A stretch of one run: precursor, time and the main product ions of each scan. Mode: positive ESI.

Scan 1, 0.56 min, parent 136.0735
strong (>30%): 136.075
medium (5-30%): 91.054 118.063 119.040 129.098

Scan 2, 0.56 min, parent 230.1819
strong (>30%): 230.185
medium (5-30%): 86.058 100.077 207.006 219.034 228.136
weak (<5%): 101.079 127.086 138.107 156.036 167.122 185.085 201.025 211.078

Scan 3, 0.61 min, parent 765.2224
strong (>30%): 505.123 523.137
medium (5-30%): 263.036 281.043 299.060 300.059 313.034 487.106 503.111 506.118 507.127 524.141 541.134 739.960

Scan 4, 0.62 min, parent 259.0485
strong (>30%): 126.010 259.048
medium (5-30%): 125.003 144.021 156.024 197.092
weak (<5%): 124.019 168.075 170.080 211.084 218.075 224.080 230.121 240.055

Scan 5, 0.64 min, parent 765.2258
strong (>30%): 505.124 523.131
medium (5-30%): 225.084 263.035 265.077 281.045 299.054 317.073 318.076 487.110 506.126 524.138 541.146 542.158

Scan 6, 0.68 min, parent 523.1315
strong (>30%): 283.068 505.128 506.130
medium (5-30%): 263.035 264.149 280.045 281.047 282.045 295.028 299.055 317.053 487.117 503.005 523.131

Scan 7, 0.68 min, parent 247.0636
strong (>30%): 126.011 127.013 128.005 144.021 247.067
medium (5-30%): 125.003 145.027 145.982 182.114 199.031 200.124 228.056 229.049 245.067

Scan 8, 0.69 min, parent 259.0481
strong (>30%): 126.012 259.049
medium (5-30%): 125.004 144.022 197.091 213.004
weak (<5%): 127.015 127.046 128.013 130.088 141.001 194.941 214.049 218.956

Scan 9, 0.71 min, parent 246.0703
strong (>30%): 126.011
medium (5-30%): 88.039 125.004 127.014 144.021 198.031 227.060 246.072
weak (<5%): 86.094 128.006 195.030 199.035 228.060

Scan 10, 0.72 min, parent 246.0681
strong (>30%): 126.011
medium (5-30%): 88.039 127.013 128.008 144.022 198.032 227.058 246.070
weak (<5%): 86.095 98.999 125.004 195.031 200.030

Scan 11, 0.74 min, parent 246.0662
strong (>30%): 126.011
medium (5-30%): 127.014 128.006 144.021 198.031 227.059
weak (<5%): 88.038 98.999 125.004 132.065 195.034

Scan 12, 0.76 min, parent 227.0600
strong (>30%): 125.070 209.127 217.079
medium (5-30%): 100.073 116.015 126.063 145.954 154.073 161.963 163.935 179.914 179.976 181.951 199.102

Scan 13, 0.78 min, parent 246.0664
strong (>30%): 126.011
medium (5-30%): 125.002 127.014 128.009 144.020 198.035 227.060
weak (<5%): 88.038 99.001 132.066 195.034

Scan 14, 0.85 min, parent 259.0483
strong (>30%): 126.011 259.048
medium (5-30%): 125.004 140.997 144.021
weak (<5%): 130.084 143.162 150.060 156.021 178.044 202.039 216.994 241.049 254.813

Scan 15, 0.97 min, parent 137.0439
strong (>30%): 137.044
medium (5-30%): 133.978

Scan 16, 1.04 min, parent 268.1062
strong (>30%): 152.055
medium (5-30%): 99.046 121.028 130.084 135.029 144.044 153.054 182.079 193.101 194.102 210.126 211.107 237.110 252.141

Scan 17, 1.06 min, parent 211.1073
strong (>30%): 211.108
medium (5-30%): 126.091 155.972 159.037 168.070 208.062
weak (<5%): 164.062 194.114

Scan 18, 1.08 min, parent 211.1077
strong (>30%): 211.107
medium (5-30%): 98.061 151.033 162.070 182.038 200.082 203.054
weak (<5%): 137.132 155.973 186.020

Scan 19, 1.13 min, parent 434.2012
strong (>30%): 152.087 169.097 170.044 201.066 272.122 275.971 276.164 301.922 306.082 351.169 374.184 389.164 392.179 416.185

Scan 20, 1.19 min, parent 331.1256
strong (>30%): 199.121 331.127
medium (5-30%): 144.101 171.803 172.069 182.099 225.102 243.111 250.978 253.086 259.106 270.092 287.107 288.106

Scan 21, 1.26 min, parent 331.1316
strong (>30%): 199.122 331.128
medium (5-30%): 163.002 166.064 167.087 182.095 197.108 199.975 211.153 235.023 243.111 261.084 287.119 288.100

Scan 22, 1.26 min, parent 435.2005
strong (>30%): 102.974 127.083 169.102 207.044 270.900 375.154 385.769 435.196
medium (5-30%): 117.048 235.052 313.167 331.208 364.121 433.029

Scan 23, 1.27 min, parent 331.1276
strong (>30%): 331.127
medium (5-30%): 115.042 128.071 155.138 182.099 196.075 199.121 243.111 256.969 262.133 283.079 283.140 287.103 288.096

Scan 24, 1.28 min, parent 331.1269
strong (>30%): 199.122 287.099 331.130
medium (5-30%): 121.080 127.105 142.072 168.065 211.113 243.107 266.166 288.107 293.124 297.031 329.272

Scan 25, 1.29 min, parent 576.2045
strong (>30%): 576.203
medium (5-30%): 86.057 128.028 283.087 298.897 320.090 365.140 390.134 406.129 447.067 470.934 481.161 496.153 511.077

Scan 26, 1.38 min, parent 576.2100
strong (>30%): 576.202
medium (5-30%): 204.894 264.132 276.032 368.097 424.254 448.275 484.730 490.520 519.166 520.151 527.327 527.500 554.892

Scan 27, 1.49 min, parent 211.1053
strong (>30%): 211.106
medium (5-30%): 86.059 114.056
weak (<5%): 85.100 121.025 139.978 143.994 146.087 157.166 175.091 181.099 184.039 185.058 193.099

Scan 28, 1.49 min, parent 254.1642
strong (>30%): 195.112 254.161
medium (5-30%): 98.061 125.068 167.118 168.120 196.116
weak (<5%): 97.104 113.962 137.050 155.837 174.096 234.945 236.911

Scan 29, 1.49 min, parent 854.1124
strong (>30%): 644.008
medium (5-30%): 198.059 475.534 518.053 521.096 537.051 572.218 598.560 602.628 642.005 645.034 678.997 705.487 763.062

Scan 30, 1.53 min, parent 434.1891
strong (>30%): 434.188
medium (5-30%): 169.097 201.070
weak (<5%): 127.087 175.068 197.116 252.152 289.164 306.123 315.042 368.230 374.164 392.183 406.196

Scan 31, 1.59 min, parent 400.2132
strong (>30%): 84.046 132.067 160.024 175.105 195.113 209.086 212.143 226.117 228.053 237.140 255.158 283.081 380.202 398.206

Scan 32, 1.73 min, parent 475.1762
strong (>30%): 249.085
medium (5-30%): 144.063 170.117 230.125 231.076 250.085 251.037 256.082 287.149 340.063 343.020 422.821 442.053 472.214

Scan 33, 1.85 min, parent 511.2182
strong (>30%): 229.118
medium (5-30%): 132.059 155.045 155.080 193.027 226.082 230.122 234.129 286.139 349.044 389.061 434.974 472.141 511.218

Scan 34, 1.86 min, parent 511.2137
strong (>30%): 229.120 380.159 511.215
medium (5-30%): 127.085 155.078 227.079 283.099 286.068 286.134 287.143 338.183 397.110 494.197 497.106

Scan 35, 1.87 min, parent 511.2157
strong (>30%): 229.119 286.141 511.213
medium (5-30%): 132.063 138.054 155.083 226.086 229.085 230.121 283.104 352.163 380.152 470.237 493.194

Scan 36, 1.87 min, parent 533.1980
strong (>30%): 533.198
medium (5-30%): 167.112 211.105 213.061 214.114 323.095 351.096 405.092 420.150 422.188 439.534 440.107 497.207 505.194

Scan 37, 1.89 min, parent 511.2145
strong (>30%): 229.118 286.140 511.214
medium (5-30%): 127.087 155.077 205.957 226.082 230.120 266.042 283.104 287.142 334.026 380.147 493.192

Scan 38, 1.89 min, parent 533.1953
strong (>30%): 533.195
medium (5-30%): 171.075 205.095 229.063 229.084 232.107 277.098 359.735 397.172 414.996 420.151 513.226 517.036 530.118

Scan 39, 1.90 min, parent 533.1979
strong (>30%): 533.195
medium (5-30%): 420.150
weak (<5%): 155.074 165.051 180.102 221.068 225.082 335.121 410.712 421.152 427.226 464.072 480.057 510.232

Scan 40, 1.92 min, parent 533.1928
strong (>30%): 533.196
medium (5-30%): 420.148
weak (<5%): 127.087 187.106 201.066 216.100 221.872 229.114 232.122 237.054 384.119 440.196 479.579 488.018

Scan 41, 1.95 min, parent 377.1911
strong (>30%): 216.123 341.174 359.183 377.194
medium (5-30%): 116.071 215.142 217.123 225.125 259.091 293.147 339.988 342.171 360.178 375.172

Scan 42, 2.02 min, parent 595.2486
strong (>30%): 235.083 595.247
medium (5-30%): 190.061 209.980 217.075 236.087 292.105 344.123 359.171 362.003 377.194 458.976 479.434 578.113

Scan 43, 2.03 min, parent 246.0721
strong (>30%): 126.012
medium (5-30%): 88.042 125.003 127.019 142.100 158.071 190.072 195.029 206.954 219.953 220.868 222.018 227.024 227.063

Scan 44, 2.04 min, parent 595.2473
strong (>30%): 235.080 292.103 595.245
medium (5-30%): 190.059 207.085 218.056 260.116 264.109 264.775 275.084 293.097 377.193 405.192 520.224

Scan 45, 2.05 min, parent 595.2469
strong (>30%): 235.082 292.105 595.248
medium (5-30%): 189.075 190.057 191.068 193.068 207.086 217.065 236.088 293.101 377.194 405.187 593.277

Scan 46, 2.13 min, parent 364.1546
strong (>30%): 193.094
medium (5-30%): 150.057 187.108 194.093 215.099 266.090
weak (<5%): 125.114 247.078 265.087 308.119 342.089 356.700 362.145 364.153

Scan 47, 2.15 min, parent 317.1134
strong (>30%): 259.106 317.113
medium (5-30%): 147.076 171.104 206.118 215.112 260.112 269.147 315.148 315.190
weak (<5%): 119.133 132.083 146.086 200.091

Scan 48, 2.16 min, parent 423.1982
strong (>30%): 190.061 235.083 423.196
medium (5-30%): 110.069 117.055 179.094 189.078 193.070 207.087 236.088 292.106 293.114 405.191 421.208

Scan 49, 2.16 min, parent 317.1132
strong (>30%): 215.117 259.109 317.111
medium (5-30%): 125.096 129.064 144.129 152.963 173.124 199.128 206.119 244.146 260.108 261.112 278.131

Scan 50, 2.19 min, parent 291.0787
strong (>30%): 289.088 291.079
medium (5-30%): 177.040 221.069 231.086
weak (<5%): 86.096 159.032 159.090 171.114 195.053 207.053 222.020 233.062 251.062

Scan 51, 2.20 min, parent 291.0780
strong (>30%): 289.087
medium (5-30%): 231.082 291.081
weak (<5%): 177.043 221.066 251.077 289.128

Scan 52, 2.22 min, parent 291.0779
strong (>30%): 289.089
medium (5-30%): 231.083
weak (<5%): 177.044 273.123

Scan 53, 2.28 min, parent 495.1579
strong (>30%): 495.155
medium (5-30%): 127.089 136.075 173.075 217.104 229.115 279.094 287.129 291.093 349.170 392.184 483.203 493.139 493.255

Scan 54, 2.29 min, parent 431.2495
strong (>30%): 132.064 201.124 282.181 300.191 431.251
medium (5-30%): 86.096 133.070 159.111 173.131 183.111 187.107 231.133 283.180 301.190

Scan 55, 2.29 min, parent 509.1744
strong (>30%): 253.097 271.107
medium (5-30%): 235.086 240.085 254.094 272.106 282.151 313.114 315.104 315.133 374.117 429.143 506.272 509.178

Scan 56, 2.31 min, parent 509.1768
strong (>30%): 253.097 271.104
medium (5-30%): 122.096 189.092 197.128 210.116 240.087 254.096 272.103 333.152 338.191 432.659 490.243 491.159

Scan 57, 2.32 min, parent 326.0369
strong (>30%): 279.997 326.039
medium (5-30%): 176.031 209.000 232.027 233.030 234.048 246.054 252.002 261.033 285.896 295.018 308.025 316.008

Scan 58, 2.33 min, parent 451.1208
strong (>30%): 451.121
medium (5-30%): 126.988 132.062 134.009 162.082 192.060 237.136 239.019 294.112 415.166 434.275
weak (<5%): 122.057 255.078 413.323

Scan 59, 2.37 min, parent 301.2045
strong (>30%): 89.059 283.175
medium (5-30%): 133.085 177.111 284.177
weak (<5%): 195.121 239.148 285.178

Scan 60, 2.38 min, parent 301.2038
strong (>30%): 283.174
medium (5-30%): 89.059 133.085 177.111 284.178
weak (<5%): 195.121 239.147

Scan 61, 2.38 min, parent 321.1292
strong (>30%): 319.135
medium (5-30%): 261.130 321.133

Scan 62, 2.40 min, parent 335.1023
strong (>30%): 333.115
medium (5-30%): 275.110 335.106
weak (<5%): 221.068 233.068 251.080 265.093 276.113

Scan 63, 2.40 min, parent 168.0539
strong (>30%): 168.054
medium (5-30%): 126.045 139.051 148.057
weak (<5%): 117.038 126.027 132.957 133.014 133.996 135.048 141.050 146.039 155.045 163.026

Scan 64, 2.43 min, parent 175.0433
strong (>30%): 175.043
medium (5-30%): 133.034 146.041 155.046
weak (<5%): 98.009 113.035 114.970 120.024 126.044 133.013 142.037 145.019 146.020 147.046

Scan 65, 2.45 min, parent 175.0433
strong (>30%): 175.043
medium (5-30%): 133.032 146.043 155.046
weak (<5%): 98.010 108.034 126.046 129.092 137.011 145.868 147.040 150.987 163.025 170.058

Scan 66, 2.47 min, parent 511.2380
strong (>30%): 511.239
medium (5-30%): 135.055 349.180 509.161
weak (<5%): 157.061 168.028 184.075 197.131 199.058 278.101 329.221 349.083 368.068 437.499

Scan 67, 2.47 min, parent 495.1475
strong (>30%): 495.149
medium (5-30%): 375.200
weak (<5%): 136.073 142.944 241.103 251.107 274.128 279.099 287.146 331.178 376.196 391.203 492.737 493.200

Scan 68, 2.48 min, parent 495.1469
strong (>30%): 495.147
medium (5-30%): 375.198
weak (<5%): 84.078 125.073 142.939 239.084 244.118 300.952 349.180 377.200 404.158 465.741 492.133 492.195

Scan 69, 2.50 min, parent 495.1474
strong (>30%): 495.148
medium (5-30%): 375.197
weak (<5%): 201.121 213.133 239.087 255.045 274.085 327.145 371.166 376.139 376.205 391.195 395.216 415.190

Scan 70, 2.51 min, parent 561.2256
strong (>30%): 561.230
medium (5-30%): 189.094 261.131 291.055 367.105 411.138 428.235 437.199 437.237 467.653 499.201 517.200 558.205 559.221

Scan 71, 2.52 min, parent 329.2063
strong (>30%): 89.059 133.085 177.111 327.200
medium (5-30%): 90.062 134.089 178.114 221.138 239.148 283.174
weak (<5%): 87.044 195.122 329.206

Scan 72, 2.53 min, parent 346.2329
strong (>30%): 89.059 133.085 183.077 327.200 328.203
medium (5-30%): 177.111 344.227
weak (<5%): 90.063 134.088 161.064 221.138 239.148 283.174 329.204

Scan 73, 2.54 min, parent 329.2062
strong (>30%): 89.059 133.085 177.111 327.201
medium (5-30%): 90.062 134.088 178.115 221.137 239.148 283.174 329.206
weak (<5%): 195.122

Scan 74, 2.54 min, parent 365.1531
strong (>30%): 363.162 365.155
medium (5-30%): 183.078 305.154
weak (<5%): 134.070 207.054 227.085 233.063 251.077 277.095 321.119

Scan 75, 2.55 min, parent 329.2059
strong (>30%): 89.059 133.085 177.111 327.201
medium (5-30%): 134.088 178.115 221.138 239.148 283.174 329.206
weak (<5%): 87.043 90.063 195.123

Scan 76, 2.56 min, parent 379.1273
strong (>30%): 379.128
medium (5-30%): 189.041 207.053 233.071 251.080 277.095 321.126 337.096 377.142
weak (<5%): 145.014 195.052 265.095 291.111 319.133

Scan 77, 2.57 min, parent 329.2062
strong (>30%): 89.059 133.085 177.111 327.201
medium (5-30%): 90.062 134.088 178.114 221.137 239.148 283.175
weak (<5%): 87.043 195.122 329.205

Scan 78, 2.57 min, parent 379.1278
strong (>30%): 377.141
medium (5-30%): 319.135 379.129
weak (<5%): 320.140

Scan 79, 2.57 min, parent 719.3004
strong (>30%): 379.126 393.106
medium (5-30%): 335.099 380.129 394.110 395.102
weak (<5%): 233.068 247.084 251.081 277.096 291.110 365.143 396.100 397.096

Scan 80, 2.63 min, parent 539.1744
strong (>30%): 539.174
medium (5-30%): 419.225
weak (<5%): 132.060 149.069 214.050 241.120 333.368 341.095 354.162 408.189 420.230 437.234 438.240 439.237

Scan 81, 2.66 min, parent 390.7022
strong (>30%): 89.059 133.085 205.090 371.227
medium (5-30%): 177.111 221.137 372.231 373.233 388.253
weak (<5%): 90.062 134.089 178.115 283.175 327.200

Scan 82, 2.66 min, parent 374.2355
strong (>30%): 89.059 90.062 133.085 134.088 177.111 372.230
medium (5-30%): 135.090 178.114 179.116 221.137 222.141 284.177 328.204
weak (<5%): 371.225

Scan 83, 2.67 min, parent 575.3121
strong (>30%): 205.090
medium (5-30%): 390.201
weak (<5%): 161.064 183.077 206.092 390.703

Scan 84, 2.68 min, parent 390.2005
strong (>30%): 89.059 133.085 205.090 371.226
medium (5-30%): 177.111 221.137 372.230 388.253
weak (<5%): 134.089 178.115 265.162 283.174 327.201 373.231

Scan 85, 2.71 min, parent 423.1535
strong (>30%): 421.167 423.154
medium (5-30%): 233.072 251.080 277.094 363.163
weak (<5%): 145.015 163.026 189.043 207.054 305.156 321.121 364.165 365.151

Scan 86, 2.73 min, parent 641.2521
strong (>30%): 371.227
medium (5-30%): 89.059 133.084 156.010 177.111 271.030 372.229
weak (<5%): 221.139 373.233

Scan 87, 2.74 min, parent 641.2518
strong (>30%): 371.227
medium (5-30%): 89.059 133.085 156.010 177.111 271.031 372.231
weak (<5%): 221.139 373.233

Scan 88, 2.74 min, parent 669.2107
strong (>30%): 156.011 271.031 399.186
medium (5-30%): 103.038 147.064 191.092 235.117 272.032 273.029 353.180 400.188
weak (<5%): 133.085 157.014 279.143

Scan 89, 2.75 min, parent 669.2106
strong (>30%): 271.031 399.184
medium (5-30%): 103.038 156.010 272.032 273.026 353.180 400.191
weak (<5%): 133.086 175.097 191.089 235.115 279.140 354.176

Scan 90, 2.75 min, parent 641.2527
strong (>30%): 227.104
medium (5-30%): 133.085 205.091 371.226 434.228
weak (<5%): 89.059 156.010 183.076 228.105 233.068 271.029 372.232 434.729

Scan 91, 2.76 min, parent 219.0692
strong (>30%): 219.070
medium (5-30%): 89.058 133.085 139.049 144.070 155.046 159.046 161.061 166.085 181.063 190.069 209.106
weak (<5%): 111.019 130.054

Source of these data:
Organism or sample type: Homo sapiens
Mass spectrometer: maXis impact HD
Study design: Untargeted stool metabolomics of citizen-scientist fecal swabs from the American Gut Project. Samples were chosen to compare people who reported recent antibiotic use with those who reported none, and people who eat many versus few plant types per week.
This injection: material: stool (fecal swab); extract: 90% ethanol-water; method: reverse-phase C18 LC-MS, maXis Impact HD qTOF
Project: American Gut Phase 1 - Metabolomics
